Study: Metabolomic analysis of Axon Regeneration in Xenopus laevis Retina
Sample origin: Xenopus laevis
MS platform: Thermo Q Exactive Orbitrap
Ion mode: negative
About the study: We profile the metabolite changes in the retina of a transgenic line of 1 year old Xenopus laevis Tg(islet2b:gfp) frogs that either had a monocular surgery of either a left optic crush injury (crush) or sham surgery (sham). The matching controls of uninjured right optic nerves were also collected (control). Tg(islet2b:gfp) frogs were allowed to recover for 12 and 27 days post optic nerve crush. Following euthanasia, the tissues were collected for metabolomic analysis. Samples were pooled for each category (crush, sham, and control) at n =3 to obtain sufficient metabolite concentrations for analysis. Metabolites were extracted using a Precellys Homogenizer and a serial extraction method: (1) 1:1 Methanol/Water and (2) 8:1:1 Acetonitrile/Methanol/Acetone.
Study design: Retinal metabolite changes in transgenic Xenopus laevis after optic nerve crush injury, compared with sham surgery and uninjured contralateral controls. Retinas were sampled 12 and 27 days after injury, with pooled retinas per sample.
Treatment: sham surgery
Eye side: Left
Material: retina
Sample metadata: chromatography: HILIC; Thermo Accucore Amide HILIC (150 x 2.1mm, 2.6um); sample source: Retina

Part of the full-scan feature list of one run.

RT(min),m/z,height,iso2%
2.80,91.002,3.7e6,-
2.80,286.081,2.0e6,1
2.80,82.953,2.7e5,-
2.80,162.838,2.5e5,-
2.80,134.864,2.2e5,-
2.80,205.839,1.8e5,102
2.80,80.974,1.7e5,-
2.80,165.000,1.6e5,-
2.80,186.103,1.4e5,-
2.80,255.822,1.3e5,-
2.80,257.819,1.2e5,-
2.80,186.001,9.0e4,-
2.84,112.984,2.7e6,-
2.85,91.002,3.1e6,-
2.85,193.815,2.1e5,-
2.85,134.864,1.7e5,-
2.87,162.838,2.2e5,-
2.89,91.002,3.0e6,-
2.89,112.984,2.3e6,-
2.91,91.002,2.7e6,-
2.98,91.002,6.7e6,1
2.98,195.810,5.8e6,-
2.98,235.084,5.8e5,-
2.98,256.050,5.6e5,33
2.98,132.867,5.5e5,-
2.98,82.953,5.0e5,-
2.98,160.841,3.8e5,61
2.98,134.864,3.2e5,-
2.98,193.815,3.2e5,-
2.98,158.990,2.9e5,-
2.98,80.974,2.4e5,-
2.98,205.839,2.0e5,-
2.98,207.836,1.9e5,-
2.98,186.103,1.8e5,-
2.98,84.950,1.6e5,-
2.98,198.808,1.5e5,47
2.98,136.862,1.5e5,-
2.98,200.119,1.4e5,-
2.98,92.006,1.4e5,-
2.98,257.819,1.2e5,-
2.98,164.835,1.2e5,-
2.98,255.822,1.2e5,-
2.98,135.030,9.5e4,-
2.98,186.001,9.3e4,-
3.03,91.002,3.2e6,-
3.08,160.841,2.3e5,-
3.08,186.103,1.9e5,-
3.08,173.084,9.1e4,-
3.08,135.030,8.7e4,-
3.10,91.002,3.0e6,-
3.12,91.002,2.2e6,-
3.20,112.984,2.9e6,-
3.20,134.864,2.5e5,-
3.20,134.865,1.7e5,-
3.20,151.025,1.6e5,-
3.20,160.841,1.6e5,-
3.20,162.838,1.4e5,-
3.22,91.002,4.4e6,-
3.22,186.103,1.6e5,-
3.24,91.002,2.6e6,-
3.33,91.002,4.1e6,-
3.33,84.950,9.0e4,-
3.34,132.867,4.4e5,-
3.38,112.984,3.1e6,-
3.40,186.103,1.9e5,-
3.41,91.002,3.5e6,2
3.43,91.002,4.8e6,1
3.43,158.990,2.4e5,-
3.45,82.953,4.2e5,-
3.45,80.974,3.1e5,36
3.45,92.006,1.6e5,-
3.45,155.873,1.5e5,-
3.45,84.950,1.5e5,-
3.47,91.002,7.9e6,1
3.47,197.807,6.5e6,47
3.47,195.810,5.1e6,1
3.47,218.093,1.9e6,1
3.47,286.081,1.8e6,1
3.47,132.867,1.3e6,-
3.47,134.864,8.6e5,-
3.47,208.064,7.2e5,33
3.47,201.802,6.2e5,10
3.47,256.050,5.7e5,32
3.47,160.841,5.5e5,100
3.47,235.084,4.5e5,1
3.47,136.862,3.7e5,-
3.47,214.135,3.5e5,-
3.47,186.103,3.4e5,-
3.47,200.119,2.9e5,-
3.47,193.815,2.9e5,-
3.47,164.835,1.7e5,-
3.47,207.836,1.7e5,-
3.47,255.822,1.5e5,-
3.47,173.084,1.5e5,-
3.47,205.839,1.5e5,-
3.47,257.819,1.4e5,-
3.47,391.189,1.1e5,-
3.47,212.979,1.1e5,-
3.47,186.001,1.0e5,-
3.47,148.007,9.6e4,-
3.47,151.025,9.4e4,-
3.47,165.001,9.3e4,-
3.48,172.087,1.5e7,-
3.48,112.984,3.1e6,-
3.48,136.861,1.4e5,-
3.61,186.103,3.4e5,-
3.61,198.808,9.8e4,-
3.62,172.087,1.5e7,-
3.62,91.002,9.0e6,-
3.62,112.984,2.7e6,-
3.62,132.867,2.3e6,-
3.62,134.864,1.0e6,-
3.62,136.862,5.7e5,-
3.62,162.838,3.8e5,-
3.62,200.119,3.1e5,-
3.62,155.873,2.3e5,-
3.62,524.279,1.9e5,4
3.62,173.084,1.5e5,-
3.62,148.007,1.3e5,3
3.62,136.861,1.3e5,-
3.62,138.859,1.1e5,-
3.62,123.901,1.0e5,-
3.62,190.928,9.4e4,-
3.62,157.872,9.0e4,-
3.64,91.002,1.1e6,-
3.66,91.002,5.2e6,-
3.66,186.103,1.7e5,-
3.73,91.002,6.7e6,-
3.73,134.865,2.3e5,-
3.74,134.864,4.2e5,-
3.74,136.862,2.2e5,-
3.76,91.002,4.4e6,-
3.81,80.974,1.6e5,-
3.81,82.953,1.3e5,-
3.83,91.002,4.7e6,-
3.90,134.864,6.7e5,-
3.90,136.862,2.8e5,-
3.90,158.990,1.3e5,-
3.90,136.861,9.8e4,-
3.92,91.002,2.6e6,-
3.92,132.867,7.8e5,-
3.95,91.002,1.3e7,-
3.95,112.984,1.7e6,-
3.95,186.103,1.9e5,-
3.95,162.838,1.5e5,-
3.95,148.007,1.3e5,-
3.97,80.974,2.6e5,-
3.97,160.841,1.1e5,-
4.02,91.002,1.6e7,1
4.02,112.984,2.0e6,-
4.02,82.953,4.0e5,-
4.02,92.006,3.4e5,-
4.02,235.084,2.4e5,-
4.02,158.990,1.6e5,-
4.02,84.950,1.2e5,-
4.02,105.018,1.0e5,-
4.04,172.087,1.1e7,1
4.04,218.093,1.4e6,1
4.04,132.867,1.3e6,-
4.04,134.864,6.6e5,-
4.04,286.081,4.8e5,-
4.04,134.865,4.3e5,-
4.04,136.862,3.5e5,-
4.04,256.050,3.5e5,33
4.04,214.135,2.5e5,-
4.04,186.103,2.3e5,-
4.04,200.119,2.3e5,-
4.04,150.041,1.3e5,-
4.04,173.084,1.2e5,-
4.04,123.901,1.0e5,-
4.06,160.841,8.3e5,-
4.06,162.838,7.6e5,-
4.06,255.822,1.7e5,-
4.08,198.808,2.2e5,-
4.08,219.855,9.4e4,-
4.11,82.971,1.8e5,-
4.16,91.002,7.8e6,-
4.16,80.974,7.1e5,-
4.16,82.971,2.7e5,-
4.18,164.835,3.3e5,-
4.22,91.002,1.3e7,-
4.23,91.002,1.7e7,-
4.23,162.838,4.0e6,-
4.23,112.984,1.8e6,-
4.23,134.864,8.9e5,-
4.23,82.953,4.2e5,-
4.23,158.846,2.7e5,-
4.23,221.852,2.4e5,-
4.23,84.950,1.3e5,-
4.23,197.803,1.1e5,-
4.23,195.806,9.3e4,-
4.23,186.018,9.0e4,-
4.25,91.002,1.8e7,-
4.25,80.974,2.1e6,37
4.25,105.018,1.7e5,-
4.29,91.002,1.8e7,-
4.30,132.867,2.0e6,-
4.30,255.822,7.2e5,-
4.30,136.862,5.1e5,-
4.30,159.844,2.0e5,-
4.30,173.084,1.9e5,-
4.30,163.839,1.4e5,-
4.32,197.808,3.5e7,46
4.32,195.811,2.8e7,1
4.32,91.002,2.2e7,-
4.32,172.087,2.1e7,1
4.32,208.064,5.6e6,32
4.32,160.841,5.5e6,-
4.32,162.838,5.3e6,-
4.32,201.802,3.4e6,8
4.32,218.093,2.8e6,-
4.32,112.984,2.5e6,-
4.32,205.839,1.9e6,94
4.32,164.835,1.6e6,10
4.32,193.815,1.5e6,-
4.32,134.864,1.3e6,-
4.32,286.081,1.1e6,-
4.32,257.819,7.4e5,-
4.32,209.834,5.5e5,-
4.32,214.135,4.3e5,-
4.32,186.103,4.2e5,-
4.32,256.050,4.2e5,26
4.32,219.855,4.0e5,-
4.32,200.119,3.6e5,-
4.32,381.161,3.5e5,31
4.32,161.842,2.9e5,-
4.32,259.817,2.7e5,-
4.32,123.901,2.6e5,-
4.32,235.084,2.3e5,-
4.32,136.861,2.1e5,-
4.32,236.096,1.5e5,33
4.32,250.112,1.4e5,37
4.32,223.849,1.3e5,-
4.32,222.080,1.2e5,-
4.32,174.045,1.2e5,-
4.32,125.899,1.1e5,-
4.32,199.800,1.1e5,-
4.32,203.844,1.1e5,-
4.32,190.928,9.7e4,-
4.32,177.844,9.7e4,-
4.32,215.868,9.7e4,-
4.32,170.870,9.1e4,-
4.32,163.846,9.1e4,-
4.37,82.953,1.1e5,-
4.39,91.002,1.1e7,-
4.41,80.974,1.3e6,-
4.44,91.002,1.0e7,-
4.46,82.971,4.6e5,-
4.48,160.842,3.1e6,-
4.50,91.002,3.2e7,1
4.50,208.064,5.7e6,32
4.50,112.985,3.3e6,1
4.50,132.867,2.3e6,-
4.50,205.839,2.0e6,99
4.50,164.836,1.4e6,-
4.50,209.834,6.1e5,-
4.50,221.852,5.8e5,-
4.50,219.855,5.5e5,-
4.50,82.953,5.1e5,-
4.50,196.811,4.9e5,-
4.50,214.135,4.8e5,-
4.50,200.119,4.1e5,-
4.50,158.990,2.5e5,-
4.50,105.018,2.1e5,-
4.50,190.928,2.1e5,-
4.50,170.870,2.0e5,-
4.50,250.112,1.5e5,36
4.50,194.103,1.5e5,-
4.50,223.849,1.5e5,-
4.50,258.047,1.5e5,-
4.50,222.080,1.4e5,-
4.50,236.096,1.4e5,28
4.50,197.803,1.3e5,-
4.50,161.849,1.1e5,-
4.50,203.844,1.1e5,-
4.50,174.094,1.0e5,-
4.50,163.846,9.5e4,-
4.51,134.864,7.9e5,-
4.53,92.006,6.8e5,-
4.53,161.842,3.4e5,-
4.53,381.161,3.0e5,44
4.53,235.084,2.5e5,-
4.53,568.269,1.5e5,-
4.53,189.931,1.4e5,-
4.55,197.808,3.4e7,45
4.55,172.087,2.5e7,-
4.55,195.811,2.5e7,-
4.55,160.841,7.2e6,-
4.55,162.838,6.8e6,-
4.55,218.093,3.4e6,-
4.55,201.802,3.3e6,9
4.55,132.867,2.7e6,-
4.55,80.974,2.4e6,33
4.55,164.835,2.1e6,11
4.55,193.815,1.6e6,-
4.55,134.864,1.6e6,-
4.55,286.081,1.2e6,-
4.55,255.822,1.1e6,-
4.55,257.819,9.8e5,-
4.55,136.862,7.4e5,-
4.55,186.103,5.4e5,-
4.55,256.050,5.2e5,-
4.55,158.846,4.3e5,-
4.55,123.901,4.0e5,-
4.55,259.817,3.3e5,-
4.55,173.085,2.8e5,-
4.55,159.844,2.8e5,-
4.55,136.861,2.4e5,-
4.55,174.045,1.8e5,-
4.55,125.899,1.7e5,-
4.55,172.867,1.4e5,-
4.55,180.899,1.3e5,-
4.55,177.844,1.3e5,-
4.55,138.859,1.2e5,-
4.55,212.979,1.2e5,-
4.55,125.898,1.1e5,-
4.55,176.042,1.1e5,-
4.55,232.109,1.1e5,-
4.55,179.841,1.0e5,-
4.55,246.125,9.8e4,-
4.55,137.008,9.8e4,-
4.55,148.007,8.8e4,-
4.55,499.724,8.8e4,-
4.60,91.002,1.7e7,-
4.60,158.846,1.1e5,-
4.62,91.002,9.3e6,-
4.65,160.841,2.6e6,-
4.65,162.838,2.6e6,-
4.67,80.974,7.8e5,-
4.70,134.865,1.3e6,-
4.70,219.855,2.7e5,-
4.72,91.002,3.0e7,-
4.72,197.808,2.6e7,46
4.72,195.811,2.1e7,1
4.72,172.087,1.9e7,-
4.72,160.841,6.3e6,-
4.72,208.064,5.0e6,1
4.72,112.985,2.9e6,-
4.72,201.802,2.5e6,-
4.72,132.867,2.4e6,-
4.72,218.093,2.2e6,-
4.72,205.840,1.2e6,96
4.72,193.815,1.2e6,-
4.72,286.082,9.4e5,-
4.72,255.823,7.2e5,-
4.72,82.971,7.0e5,-
4.72,257.820,7.0e5,-
4.72,209.834,3.8e5,-
4.72,158.846,3.8e5,-
4.72,82.953,3.8e5,-
4.72,123.901,3.7e5,-
4.72,186.103,3.6e5,-
4.72,214.135,3.5e5,-
4.72,161.842,3.3e5,-
4.72,256.050,3.2e5,-
4.72,200.119,3.1e5,-
4.72,93.007,3.0e5,-
4.72,221.852,2.4e5,-
4.72,170.870,2.4e5,-
4.72,105.018,2.3e5,-
4.72,259.817,2.3e5,-
4.72,190.928,2.3e5,-
4.72,158.990,2.1e5,-
4.72,159.845,2.1e5,-
4.72,166.833,2.0e5,-
4.72,163.839,1.9e5,-
4.72,211.065,1.7e5,-
4.72,173.085,1.6e5,-
4.72,125.899,1.6e5,-
4.72,180.899,1.5e5,-
4.72,172.867,1.5e5,-
4.72,258.047,1.3e5,-
4.72,222.080,1.2e5,-
4.72,84.950,1.2e5,-
4.72,125.898,1.1e5,-
4.72,189.931,1.1e5,-
4.72,138.859,1.1e5,-
4.77,162.839,2.2e6,-
4.81,80.974,9.2e5,-
4.83,91.003,1.2e7,-
4.83,162.838,3.1e6,-
4.83,132.867,1.3e6,-
4.90,199.805,1.2e7,-
4.90,91.003,1.2e7,-
4.90,160.842,7.0e6,-
4.90,162.839,6.7e6,-
4.90,132.867,2.5e6,-
4.90,164.836,2.1e6,10
4.90,205.840,1.4e6,101
4.90,286.082,9.1e5,-
4.90,257.820,5.7e5,-
4.90,198.808,5.5e5,-
4.90,255.823,5.2e5,-
4.90,219.855,4.6e5,-
4.90,158.846,4.4e5,-
4.90,221.853,4.3e5,-
4.90,209.834,4.2e5,-
4.90,123.901,3.3e5,-
4.90,161.842,3.1e5,-
4.90,170.870,2.6e5,-
